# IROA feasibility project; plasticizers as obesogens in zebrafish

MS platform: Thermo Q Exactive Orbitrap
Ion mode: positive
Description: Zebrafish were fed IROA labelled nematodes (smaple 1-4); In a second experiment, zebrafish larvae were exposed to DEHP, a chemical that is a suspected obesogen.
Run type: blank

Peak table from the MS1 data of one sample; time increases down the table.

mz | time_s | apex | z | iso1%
269.190 | 906 | 3.5e4 | 1 | 25
365.153 | 906 | 2.5e4 | - | -
268.081 | 906 | 2.8e4 | - | -
113.133 | 907 | 2.3e4 | - | -
84.058 | 907 | 4.8e4 | - | -
366.227 | 908 | 9.7e4 | 1 | 22
71.085 | 908 | 3.8e4 | - | -
394.256 | 908 | 3.3e4 | 1 | 33
219.065 | 908 | 3.2e4 | - | -
271.226 | 908 | 2.6e4 | - | -
380.244 | 908 | 1.9e4 | - | -
81.520 | 908 | 4.3e4 | - | -
253.215 | 908 | 3.2e4 | - | -
85.076 | 909 | 5.9e4 | - | -
285.279 | 909 | 3.2e4 | - | -
482.405 | 910 | 2.9e4 | 1 | 30
103.955 | 910 | 5.7e4 | - | -
111.522 | 910 | 4.0e4 | - | -
121.966 | 910 | 2.9e4 | - | -
105.953 | 910 | 2.4e4 | - | -
322.271 | 910 | 2.0e4 | - | -
181.988 | 910 | 1.8e4 | - | -
300.289 | 911 | 1.3e5 | 1 | 22
312.325 | 911 | 4.5e4 | - | -
434.466 | 911 | 4.3e4 | 1 | 30
183.210 | 911 | 1.9e4 | - | -
81.520 | 911 | 4.7e4 | - | -
90.507 | 911 | 3.1e4 | - | -
628.193 | 911 | 1.9e4 | 1 | 60
197.190 | 911 | 2.8e4 | - | -
120.025 | 911 | 2.0e4 | - | -
85.076 | 912 | 6.9e4 | - | -
83.056 | 912 | 2.7e4 | - | -
143.106 | 912 | 5.5e4 | - | -
403.247 | 912 | 5.0e4 | 1 | 30
167.034 | 912 | 2.8e4 | - | -
466.314 | 912 | 2.1e4 | - | -
443.238 | 912 | 1.3e5 | 1 | 26
438.284 | 912 | 8.4e4 | 1 | 26
280.161 | 912 | 2.5e4 | - | -
253.288 | 913 | 6.0e4 | 1 | 21
467.318 | 913 | 1.7e4 | - | -
102.068 | 913 | 1.6e4 | - | -
74.060 | 913 | 1.3e5 | - | -
84.057 | 913 | 4.5e4 | - | -
280.263 | 914 | 6.1e4 | 1 | 21
90.507 | 914 | 3.3e4 | - | -
221.153 | 914 | 1.3e5 | 1 | 19
433.989 | 914 | 4.4e4 | - | -
776.227 | 914 | 2.9e4 | - | -
252.159 | 914 | 1.9e4 | - | -
84.057 | 915 | 4.7e4 | - | -
81.520 | 915 | 4.4e4 | - | -
409.285 | 915 | 1.8e4 | - | -
71.085 | 915 | 3.2e4 | - | -
129.127 | 915 | 2.5e4 | - | -
452.337 | 916 | 3.7e4 | - | -
465.331 | 916 | 1.8e4 | - | -
438.320 | 916 | 1.6e4 | - | -
424.307 | 916 | 4.4e4 | 1 | 30
438.379 | 916 | 3.4e4 | - | -
112.519 | 916 | 1.6e4 | - | -
84.058 | 916 | 4.9e4 | - | -
434.480 | 917 | 3.5e4 | - | -
90.507 | 917 | 2.8e4 | - | -
81.520 | 918 | 4.6e4 | - | -
242.248 | 918 | 1.9e4 | - | -
85.076 | 919 | 8.5e4 | - | -
777.234 | 919 | 2.0e4 | - | -
283.262 | 920 | 4.7e4 | 1 | 22
998.292 | 920 | 2.3e4 | - | -
560.471 | 920 | 2.1e4 | - | -
90.507 | 920 | 3.3e4 | - | -
102.535 | 920 | 3.3e4 | - | -
377.324 | 920 | 1.8e4 | - | -
90.526 | 921 | 1.1e5 | - | -
394.353 | 921 | 5.9e4 | 1 | 22
778.232 | 921 | 1.9e4 | - | -
356.351 | 921 | 4.4e4 | - | -
378.332 | 921 | 4.0e4 | 1 | 27
399.307 | 921 | 2.1e4 | - | -
357.349 | 921 | 1.9e4 | - | -
433.984 | 922 | 4.2e4 | - | -
227.200 | 923 | 3.8e4 | - | -
90.507 | 923 | 2.4e4 | - | -
199.205 | 923 | 2.0e4 | - | -
85.076 | 923 | 1.0e5 | - | -
84.057 | 923 | 4.4e4 | - | -
327.323 | 924 | 4.8e4 | - | -
433.993 | 924 | 4.8e4 | - | -
198.861 | 924 | 2.6e4 | - | -
343.301 | 924 | 1.6e4 | - | -
102.535 | 925 | 2.8e4 | - | -
309.277 | 925 | 1.7e4 | - | -
434.481 | 925 | 3.4e4 | 1 | 31
122.071 | 925 | 2.5e4 | - | -
136.087 | 925 | 1.8e4 | - | -
85.076 | 926 | 9.8e4 | - | -
338.342 | 926 | 5.8e4 | 1 | 27
356.351 | 926 | 4.0e4 | - | -
352.318 | 926 | 3.8e4 | 1 | 29
83.056 | 926 | 2.6e4 | - | -
102.535 | 926 | 2.4e4 | - | -
81.520 | 926 | 4.1e4 | - | -
90.507 | 926 | 2.9e4 | - | -
217.159 | 926 | 4.8e4 | 1 | 19
350.325 | 927 | 5.9e4 | 1 | 28
228.231 | 927 | 4.7e4 | 1 | 22
333.299 | 927 | 3.6e4 | - | -
355.281 | 927 | 3.1e4 | - | -
225.090 | 927 | 3.1e4 | - | -
85.076 | 928 | 1.1e5 | - | -
128.082 | 928 | 1.7e4 | - | -
102.535 | 928 | 2.7e4 | - | -
167.034 | 929 | 4.1e4 | - | -
279.158 | 929 | 1.2e5 | 1 | 17
429.261 | 929 | 6.2e4 | - | -
383.330 | 929 | 1.8e4 | - | -
407.278 | 929 | 7.0e4 | - | -
543.442 | 929 | 1.6e4 | - | -
363.172 | 930 | 2.7e4 | - | -
251.047 | 930 | 1.1e5 | 1 | 14
85.076 | 930 | 9.5e4 | - | -
113.071 | 930 | 2.7e4 | - | -
998.283 | 930 | 2.6e4 | - | -
226.097 | 930 | 2.3e4 | - | -
235.205 | 930 | 2.0e4 | - | -
87.092 | 930 | 1.8e4 | - | -
430.262 | 930 | 1.7e4 | - | -
408.281 | 930 | 2.3e4 | - | -
410.229 | 930 | 2.2e4 | - | -
459.244 | 931 | 4.8e4 | - | -
102.068 | 931 | 1.6e4 | - | -
314.268 | 932 | 2.5e4 | - | -
297.242 | 932 | 2.5e4 | - | -
628.193 | 932 | 2.4e4 | - | -
434.480 | 932 | 3.6e4 | - | -
269.246 | 933 | 3.2e4 | - | -
85.076 | 933 | 7.7e4 | - | -
286.309 | 933 | 4.8e4 | 1 | 20
81.520 | 933 | 3.7e4 | - | -
407.182 | 934 | 2.7e4 | - | -
83.056 | 934 | 3.1e4 | - | -
306.299 | 934 | 2.1e4 | - | -
311.255 | 935 | 3.3e4 | - | -
289.273 | 935 | 3.0e4 | - | -
102.535 | 935 | 2.4e4 | - | -
135.080 | 935 | 1.0e5 | - | -
119.086 | 935 | 4.3e4 | - | -
85.076 | 935 | 1.1e5 | - | -
371.315 | 936 | 4.8e4 | 1 | 33
476.327 | 936 | 2.8e4 | - | -
399.215 | 936 | 2.2e4 | - | -
218.919 | 936 | 2.0e4 | - | -
460.246 | 936 | 1.6e4 | - | -
311.294 | 937 | 1.0e5 | 1 | 22
328.322 | 937 | 3.6e4 | - | -
333.276 | 937 | 3.0e4 | - | -
90.507 | 937 | 2.6e4 | - | -
998.292 | 937 | 2.6e4 | - | -
377.230 | 937 | 2.0e4 | - | -
393.297 | 937 | 2.6e4 | - | -
299.256 | 937 | 2.2e4 | - | -
84.057 | 938 | 4.8e4 | - | -
459.299 | 938 | 3.0e4 | 1 | 33
999.285 | 938 | 2.6e4 | - | -
927.264 | 938 | 2.3e4 | 1 | 71
81.520 | 938 | 3.4e4 | - | -
90.976 | 939 | 1.1e5 | - | -
85.076 | 939 | 7.5e4 | - | -
924.270 | 939 | 5.6e4 | - | -
433.987 | 939 | 4.7e4 | 1 | 33
926.272 | 939 | 4.3e4 | - | -
367.335 | 939 | 1.8e4 | - | -
329.327 | 939 | 2.1e4 | - | -
109.124 | 939 | 1.7e4 | - | -
199.205 | 940 | 2.7e4 | - | -
107.060 | 940 | 1.6e4 | - | -
73.044 | 940 | 1.6e4 | - | -
167.055 | 940 | 3.8e4 | - | -
582.208 | 941 | 4.5e4 | 1 | 56
149.044 | 941 | 3.7e4 | - | -
355.068 | 941 | 3.6e4 | - | -
562.128 | 941 | 3.2e4 | 1 | 38
446.121 | 941 | 3.0e4 | - | -
224.063 | 941 | 2.5e4 | - | -
566.425 | 941 | 1.9e4 | - | -
537.148 | 941 | 8.0e4 | - | -
85.076 | 941 | 6.9e4 | - | -
190.071 | 941 | 5.8e4 | - | -
538.147 | 941 | 4.8e4 | - | -
297.080 | 941 | 4.6e4 | 1 | 31
568.188 | 941 | 3.0e4 | 1 | 52
927.260 | 941 | 2.8e4 | - | -
429.261 | 941 | 2.2e4 | - | -
208.890 | 941 | 1.8e4 | - | -
539.145 | 941 | 3.3e4 | - | -
387.130 | 941 | 2.4e4 | - | -
778.426 | 941 | 3.5e4 | 1 | 63
998.291 | 941 | 2.0e4 | - | -
447.117 | 941 | 1.9e4 | - | -
407.278 | 941 | 1.7e4 | - | -
85.101 | 941 | 2.9e4 | - | -
89.008 | 941 | 1.9e4 | - | -
90.507 | 942 | 3.6e4 | - | -
394.204 | 942 | 2.3e4 | - | -
217.106 | 942 | 1.8e4 | - | -
227.201 | 942 | 1.7e4 | - | -
448.243 | 942 | 1.7e4 | - | -
71.085 | 942 | 7.6e4 | - | -
83.081 | 942 | 4.3e4 | - | -
454.241 | 942 | 1.9e4 | - | -
84.057 | 942 | 7.0e4 | - | -
81.520 | 942 | 4.2e4 | - | -
352.339 | 942 | 2.2e4 | - | -
438.233 | 942 | 3.1e4 | - | -
223.884 | 943 | 2.1e4 | - | -
71.085 | 943 | 1.1e5 | - | -
242.672 | 943 | 3.7e4 | - | -
116.053 | 943 | 2.7e4 | - | -
722.574 | 943 | 2.5e4 | - | -
307.188 | 943 | 2.4e4 | - | -
434.001 | 943 | 4.7e4 | - | -
108.055 | 943 | 3.8e4 | - | -
998.276 | 943 | 2.7e4 | - | -
213.160 | 943 | 2.6e4 | - | -
241.891 | 944 | 7.3e4 | - | -
393.199 | 944 | 7.3e4 | - | -
83.041 | 944 | 5.2e4 | - | -
243.192 | 944 | 4.8e4 | - | -
83.056 | 944 | 4.3e4 | - | -
102.055 | 944 | 3.2e4 | - | -
79.385 | 944 | 2.1e4 | - | -
90.526 | 944 | 1.2e5 | - | -
243.266 | 944 | 1.1e5 | - | -
370.355 | 944 | 5.2e4 | - | -
434.465 | 944 | 5.6e4 | - | -
325.310 | 944 | 5.2e4 | - | -
148.087 | 944 | 3.2e4 | - | -
94.045 | 944 | 3.0e4 | - | -
81.520 | 944 | 4.6e4 | - | -
90.507 | 944 | 3.2e4 | - | -
304.298 | 945 | 1.1e5 | - | -
211.206 | 945 | 2.3e4 | - | -
340.357 | 945 | 5.9e4 | - | -
389.267 | 945 | 4.9e4 | - | -
171.099 | 945 | 3.2e4 | - | -
241.919 | 945 | 2.7e4 | - | -
74.096 | 945 | 9.2e4 | - | -
245.295 | 945 | 9.2e4 | - | -
85.101 | 945 | 6.8e4 | - | -
71.083 | 945 | 3.9e4 | - | -
120.025 | 945 | 3.0e4 | - | -
429.260 | 945 | 2.7e4 | - | -
235.205 | 945 | 6.3e4 | - | -
225.135 | 945 | 5.2e4 | - | -
79.388 | 945 | 2.8e4 | - | -
97.076 | 945 | 7.1e4 | - | -
107.060 | 945 | 2.8e4 | - | -
219.174 | 946 | 9.0e4 | - | -
305.304 | 946 | 2.5e4 | - | -
74.060 | 946 | 1.3e5 | - | -
85.101 | 946 | 5.3e4 | - | -
925.269 | 946 | 5.2e4 | 1 | 76
83.040 | 946 | 4.7e4 | - | -
111.091 | 946 | 3.4e4 | - | -
356.350 | 946 | 7.1e4 | - | -
242.684 | 946 | 4.4e4 | - | -
165.925 | 946 | 2.8e4 | - | -
433.989 | 947 | 5.6e4 | - | -
122.096 | 947 | 2.3e4 | - | -
111.519 | 947 | 2.3e4 | - | -
350.327 | 947 | 2.2e4 | - | -
71.085 | 947 | 1.2e5 | 1 | 5
83.041 | 947 | 5.4e4 | - | -
83.081 | 947 | 4.1e4 | - | -
90.507 | 947 | 3.6e4 | - | -
998.291 | 947 | 3.2e4 | 1 | 71
191.128 | 947 | 2.5e4 | - | -
223.884 | 947 | 2.2e4 | - | -
99.531 | 947 | 9.5e4 | - | -
927.260 | 947 | 2.8e4 | - | -
411.211 | 948 | 5.0e4 | - | -
325.309 | 948 | 4.9e4 | - | -
81.520 | 948 | 3.6e4 | - | -
543.443 | 948 | 2.2e4 | - | -
83.080 | 948 | 5.3e4 | - | -
211.206 | 948 | 2.8e4 | - | -
330.330 | 948 | 2.8e4 | - | -
102.066 | 948 | 2.5e4 | - | -
283.261 | 948 | 2.2e4 | - | -
331.334 | 948 | 2.1e4 | - | -
407.181 | 948 | 1.9e4 | - | -
253.290 | 948 | 2.3e4 | - | -
427.243 | 949 | 9.8e4 | - | -
331.283 | 949 | 9.0e4 | - | -
646.538 | 949 | 4.6e4 | - | -
109.101 | 949 | 3.5e4 | - | -
145.122 | 949 | 1.9e4 | - | -
312.192 | 949 | 1.8e4 | - | -
422.290 | 949 | 1.3e5 | 1 | 27
405.262 | 949 | 1.2e5 | 1 | 29
84.057 | 949 | 6.2e4 | - | -
270.277 | 949 | 5.6e4 | - | -
156.600 | 949 | 2.5e4 | - | -
255.231 | 949 | 2.3e4 | - | -
79.018 | 949 | 1.9e4 | - | -
359.315 | 949 | 1.7e4 | - | -
450.318 | 949 | 1.8e4 | - | -
83.056 | 949 | 4.9e4 | - | -
85.101 | 949 | 3.6e4 | - | -
428.246 | 949 | 3.0e4 | - | -
120.025 | 949 | 2.1e4 | - | -
83.041 | 950 | 4.3e4 | - | -
81.520 | 950 | 3.9e4 | - | -
332.285 | 950 | 2.8e4 | - | -
113.071 | 950 | 2.7e4 | - | -
123.079 | 950 | 2.5e4 | - | -
112.087 | 950 | 2.2e4 | - | -
297.242 | 950 | 1.7e4 | - | -
213.222 | 950 | 1.6e4 | - | -
647.536 | 950 | 1.6e4 | - | -
459.300 | 950 | 3.2e4 | - | -
243.382 | 950 | 2.9e4 | - | -
102.535 | 950 | 2.7e4 | - | -
998.276 | 950 | 2.4e4 | - | -
259.205 | 950 | 1.9e4 | - | -
157.122 | 950 | 2.1e4 | - | -
177.615 | 950 | 1.6e4 | - | -
702.215 | 951 | 4.0e4 | - | -
70.013 | 951 | 1.7e4 | - | -
297.278 | 951 | 1.9e4 | - | -
110.522 | 951 | 1.9e4 | - | -
85.076 | 951 | 1.2e5 | - | -
81.045 | 951 | 9.9e4 | - | -
113.071 | 951 | 2.8e4 | - | -
301.238 | 951 | 2.6e4 | - | -
90.507 | 951 | 2.4e4 | - | -
87.092 | 951 | 2.1e4 | - | -
197.189 | 951 | 1.9e4 | - | -
141.127 | 951 | 1.7e4 | - | -
628.194 | 951 | 3.3e4 | - | -
85.101 | 951 | 2.9e4 | - | -
447.345 | 951 | 2.6e4 | - | -
850.248 | 952 | 2.3e4 | - | -
243.191 | 952 | 2.2e4 | - | -
195.122 | 952 | 1.8e4 | - | -
91.504 | 952 | 1.7e4 | - | -
102.068 | 952 | 1.6e4 | - | -
83.081 | 952 | 4.4e4 | - | -
84.057 | 952 | 6.5e4 | - | -
241.891 | 952 | 1.8e4 | - | -
703.214 | 952 | 3.7e4 | - | -
476.328 | 952 | 3.3e4 | - | -
98.984 | 952 | 2.8e4 | - | -
99.531 | 952 | 1.2e5 | - | -
629.195 | 952 | 1.9e4 | - | -
114.073 | 952 | 1.8e4 | - | -
97.076 | 953 | 7.0e4 | - | -
702.212 | 953 | 4.8e4 | - | -
446.120 | 953 | 3.1e4 | - | -
331.334 | 953 | 2.2e4 | - | -
448.243 | 953 | 1.7e4 | - | -
434.467 | 953 | 5.2e4 | - | -
704.206 | 953 | 2.7e4 | - | -
81.520 | 953 | 3.6e4 | - | -
195.101 | 953 | 2.3e4 | - | -
289.215 | 953 | 2.2e4 | - | -
237.221 | 953 | 1.8e4 | - | -
84.057 | 954 | 5.1e4 | - | -
998.280 | 954 | 2.6e4 | - | -
169.122 | 954 | 1.7e4 | - | -
242.186 | 954 | 6.8e4 | - | -
166.116 | 955 | 1.9e4 | - | -
169.159 | 955 | 1.7e4 | - | -
283.262 | 955 | 1.9e4 | - | -
998.296 | 956 | 2.7e4 | - | -
377.230 | 956 | 2.3e4 | - | -
97.076 | 956 | 6.4e4 | - | -
84.058 | 956 | 5.6e4 | - | -
399.214 | 956 | 2.1e4 | - | -
85.076 | 957 | 9.4e4 | - | -
852.251 | 957 | 1.8e4 | - | -
90.526 | 957 | 8.2e4 | - | -
108.517 | 957 | 1.9e4 | - | -
433.992 | 957 | 5.0e4 | - | -
83.040 | 957 | 3.7e4 | - | -
102.535 | 957 | 2.6e4 | - | -
83.081 | 958 | 3.5e4 | - | -
100.510 | 958 | 1.6e4 | - | -
90.507 | 958 | 2.3e4 | - | -
299.257 | 958 | 1.9e4 | - | -
111.522 | 959 | 3.2e4 | - | -
410.229 | 959 | 2.5e4 | - | -
851.249 | 959 | 1.9e4 | 1 | 64
998.295 | 959 | 3.0e4 | - | -
90.506 | 960 | 2.9e4 | - | -
394.204 | 960 | 2.1e4 | - | -
629.197 | 960 | 1.6e4 | - | -
83.056 | 960 | 2.0e4 | - | -
